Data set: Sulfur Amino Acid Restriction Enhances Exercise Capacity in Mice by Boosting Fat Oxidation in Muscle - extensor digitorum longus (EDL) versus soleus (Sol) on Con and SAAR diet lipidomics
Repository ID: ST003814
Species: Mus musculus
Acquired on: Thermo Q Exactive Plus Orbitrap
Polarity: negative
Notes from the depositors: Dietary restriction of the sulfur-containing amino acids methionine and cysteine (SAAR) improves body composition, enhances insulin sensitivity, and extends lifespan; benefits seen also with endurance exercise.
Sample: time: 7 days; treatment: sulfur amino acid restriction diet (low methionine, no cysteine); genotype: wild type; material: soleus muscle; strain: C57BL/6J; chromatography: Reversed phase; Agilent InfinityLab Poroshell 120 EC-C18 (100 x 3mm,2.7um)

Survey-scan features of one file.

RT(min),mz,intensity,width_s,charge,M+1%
14.06,763.830,1.7e5,11,-,-
14.08,869.597,1.1e6,17,-,-
14.08,825.503,6.7e5,8,1,49
14.08,752.699,3.5e5,19,-,-
14.08,815.561,2.8e5,25,-,-
14.08,862.430,2.1e5,7,-,-
14.08,841.623,1.9e5,21,-,-
14.08,853.579,1.8e5,8,-,-
14.10,496.282,1.1e6,8,1,28
14.10,476.276,1.0e6,10,1,27
14.10,748.328,9.9e5,10,1,30
14.10,845.598,9.3e5,19,-,-
14.10,888.621,7.0e5,11,1,59
14.10,593.588,3.2e5,15,1,39
14.10,536.295,2.7e5,6,-,-
14.10,776.582,2.6e5,12,-,-
14.10,501.416,2.4e5,8,-,-
14.10,682.285,2.3e5,11,-,-
14.10,758.651,1.8e5,12,-,-
14.10,742.668,1.6e5,10,-,-
14.10,717.573,1.5e5,11,-,-
14.13,700.905,6.3e5,19,-,-
14.13,952.582,4.5e5,10,1,72
14.13,456.269,3.8e5,8,-,-
14.13,796.506,2.1e5,7,-,-
14.13,637.469,2.1e5,10,-,-
14.13,540.270,2.0e5,10,-,-
14.13,560.279,2.0e5,8,-,-
14.13,405.036,2.0e5,10,-,-
14.13,615.496,1.9e5,6,-,-
14.13,822.564,1.9e5,7,-,-
14.13,896.539,1.7e5,8,-,-
14.13,841.806,1.4e5,10,-,-
14.13,561.453,1.3e5,15,-,-
14.15,699.733,8.6e5,12,1,31
14.15,456.087,6.2e5,10,1,33
14.15,687.312,5.5e5,10,1,20
14.15,561.525,4.9e5,11,1,52
14.15,556.301,2.6e5,11,-,-
14.15,547.400,1.4e5,8,-,-
14.15,609.584,1.4e5,10,-,-
14.15,820.509,1.4e5,8,-,-
14.15,714.341,1.3e5,6,-,-
14.15,819.548,1.3e5,6,-,-
14.17,567.512,4.7e5,8,1,36
14.17,663.333,2.8e5,8,-,-
14.17,612.522,2.5e5,11,-,-
14.17,588.477,1.7e5,8,-,-
14.17,709.641,1.3e5,10,-,-
14.20,874.579,1.1e6,10,1,55
14.20,768.531,7.9e5,10,1,49
14.20,778.560,5.9e5,8,1,45
14.20,718.538,5.3e5,10,1,38
14.20,791.863,3.7e5,10,1,48
14.20,870.597,3.0e5,11,-,-
14.20,696.632,2.2e5,22,-,-
14.20,493.263,2.1e5,7,-,-
14.20,702.508,1.7e5,7,-,-
14.22,395.353,4.8e5,10,-,-
14.22,553.283,3.2e5,8,-,-
14.22,789.254,3.1e5,11,-,-
14.22,758.613,1.6e5,21,3,80
14.22,656.424,1.4e5,14,-,-
14.24,787.815,8.2e5,11,1,52
14.24,577.448,5.4e5,10,1,47
14.24,746.641,3.4e5,21,-,-
14.24,582.510,2.8e5,10,-,-
14.24,793.271,2.2e5,12,-,-
14.24,625.426,1.6e5,15,-,-
14.24,719.617,1.4e5,29,-,-
14.27,789.217,6.6e5,11,1,46
14.27,687.544,1.9e5,8,-,-
14.27,689.648,1.5e5,15,-,-
14.27,834.565,1.5e5,8,-,-
14.27,960.596,1.5e5,6,1,60
14.27,354.346,1.4e5,18,-,-
14.27,663.567,1.3e5,14,-,-
14.27,753.579,1.3e5,6,-,-
14.29,661.614,8.6e5,14,1,53
14.29,672.497,7.9e5,11,1,37
14.29,915.598,7.1e5,15,-,-
14.29,758.513,4.6e5,14,-,-
14.29,930.581,4.4e5,10,1,54
14.29,824.537,3.2e5,10,1,56
14.29,851.523,2.9e5,10,1,77
14.29,339.125,2.8e5,8,-,-
14.29,775.615,2.6e5,18,-,-
14.31,533.421,1.1e6,10,1,36
14.31,593.442,1.0e6,19,1,35
14.31,804.293,8.7e5,11,1,37
14.31,559.437,3.0e5,12,-,-
14.31,969.610,2.9e5,11,1,52
14.31,421.330,2.7e5,10,-,-
14.31,846.525,2.7e5,11,1,45
14.31,291.160,2.1e5,8,-,-
14.31,822.526,2.0e5,10,-,-
14.31,763.680,1.6e5,12,-,-
14.31,247.170,1.6e5,7,-,-
14.34,815.627,3.1e5,11,1,58
14.34,589.557,3.0e5,18,1,46
